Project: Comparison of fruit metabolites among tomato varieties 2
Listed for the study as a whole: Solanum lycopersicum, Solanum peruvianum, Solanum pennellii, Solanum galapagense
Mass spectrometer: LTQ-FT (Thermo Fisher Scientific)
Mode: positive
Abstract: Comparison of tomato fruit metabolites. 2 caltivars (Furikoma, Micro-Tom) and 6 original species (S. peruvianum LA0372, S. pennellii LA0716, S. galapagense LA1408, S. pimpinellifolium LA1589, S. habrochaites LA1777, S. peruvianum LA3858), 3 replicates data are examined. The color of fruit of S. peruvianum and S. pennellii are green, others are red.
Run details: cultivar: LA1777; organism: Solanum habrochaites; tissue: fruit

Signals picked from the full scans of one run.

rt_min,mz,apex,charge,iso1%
42.23,673.483,8.7e3,-,-
42.25,607.460,5.5e4,1,24
42.25,568.460,1.6e4,-,-
42.25,589.436,8.6e3,-,-
42.28,607.514,2.7e4,1,38
42.28,589.449,2.7e4,-,-
42.28,336.254,1.9e4,-,-
42.28,313.238,1.6e4,-,-
42.28,279.232,1.6e4,-,-
42.30,1070.809,2.7e4,1,45
42.30,1368.854,1.6e4,-,-
42.30,818.920,1.4e4,-,-
42.30,786.586,1.2e4,-,-
42.30,435.349,9.6e3,-,-
42.30,760.546,8.9e3,-,-
42.32,541.277,1.1e4,-,-
42.32,759.512,7.4e3,-,-
42.35,772.591,1.6e4,-,-
42.35,811.402,9.6e3,-,-
42.37,381.037,2.5e4,-,-
42.37,708.492,2.4e4,-,-
42.37,810.939,9.0e3,-,-
42.40,378.040,4.9e4,-,-
42.42,236.184,8.0e4,-,-
42.42,685.483,1.5e4,-,-
42.42,673.483,8.4e3,-,-
42.45,552.431,3.1e4,-,-
42.45,266.233,2.6e4,-,-
42.47,1495.762,1.1e4,-,-
42.47,759.622,7.1e3,-,-
42.52,664.466,2.2e4,-,-
42.55,836.542,1.7e4,-,-
42.55,695.468,9.1e3,-,-
42.55,810.438,9.0e3,-,-
42.59,717.426,2.0e4,-,-
42.62,378.020,7.2e3,-,-
42.64,266.233,2.3e4,-,-
42.64,818.919,1.0e4,-,-
42.64,1120.740,9.7e3,-,-
42.67,345.228,1.8e4,-,-
42.69,620.441,2.1e4,-,-
42.69,607.267,1.4e4,-,-
42.69,716.570,1.0e4,-,-
42.72,540.623,9.5e3,-,-
42.74,235.185,1.0e4,-,-
42.77,317.193,2.9e4,-,-
42.77,693.374,2.1e4,-,-
42.77,710.383,1.4e4,-,-
42.77,1101.667,8.7e3,-,-
42.80,308.001,2.8e4,-,-
42.80,540.604,1.7e4,3,76
42.80,715.355,1.4e4,-,-
42.80,610.263,1.0e4,-,-
42.82,249.206,2.5e4,-,-
42.82,1132.743,8.5e3,-,-
42.84,380.029,3.3e4,-,-
42.87,856.547,3.0e4,-,-
42.87,470.359,1.6e4,-,-
42.87,821.514,1.5e4,-,-
42.87,469.348,1.1e4,-,-
42.89,1141.669,1.9e4,-,-
42.91,872.546,5.4e4,1,49
42.91,782.554,3.1e4,1,60
42.91,607.269,1.6e4,-,-
42.91,780.540,1.6e4,-,-
42.94,551.430,5.2e4,-,-
42.94,787.614,4.7e4,-,-
42.94,810.384,1.5e4,-,-
42.94,759.623,1.4e4,-,-
42.96,1367.786,2.8e4,-,-
42.96,859.748,2.2e4,-,-
42.96,782.543,1.8e4,-,-
42.96,609.314,1.6e4,-,-
42.96,376.052,1.5e4,-,-
42.99,1366.874,7.9e4,1,85
42.99,796.535,7.9e4,1,50
42.99,1070.866,6.9e4,1,51
42.99,276.194,6.7e4,-,-
42.99,1104.628,5.8e4,1,63
42.99,518.324,3.8e4,-,-
42.99,249.207,2.6e4,-,-
42.99,772.592,2.4e4,-,-
42.99,382.030,1.7e4,-,-
42.99,470.360,1.4e4,-,-
42.99,236.182,1.4e4,-,-
42.99,469.333,1.4e4,-,-
42.99,811.399,1.3e4,-,-
43.01,609.260,3.5e4,-,-
43.01,379.035,2.1e4,-,-
43.01,1123.644,1.4e4,-,-
43.01,381.032,1.2e4,-,-
43.03,378.040,5.9e4,-,-
43.03,401.177,2.2e4,-,-
43.03,276.200,1.3e4,-,-
43.03,551.416,1.1e4,-,-
43.06,758.618,2.0e4,-,-
43.06,759.513,1.2e4,-,-
43.06,611.278,1.1e4,-,-
43.06,380.042,1.0e4,-,-
43.08,1366.786,2.0e4,-,-
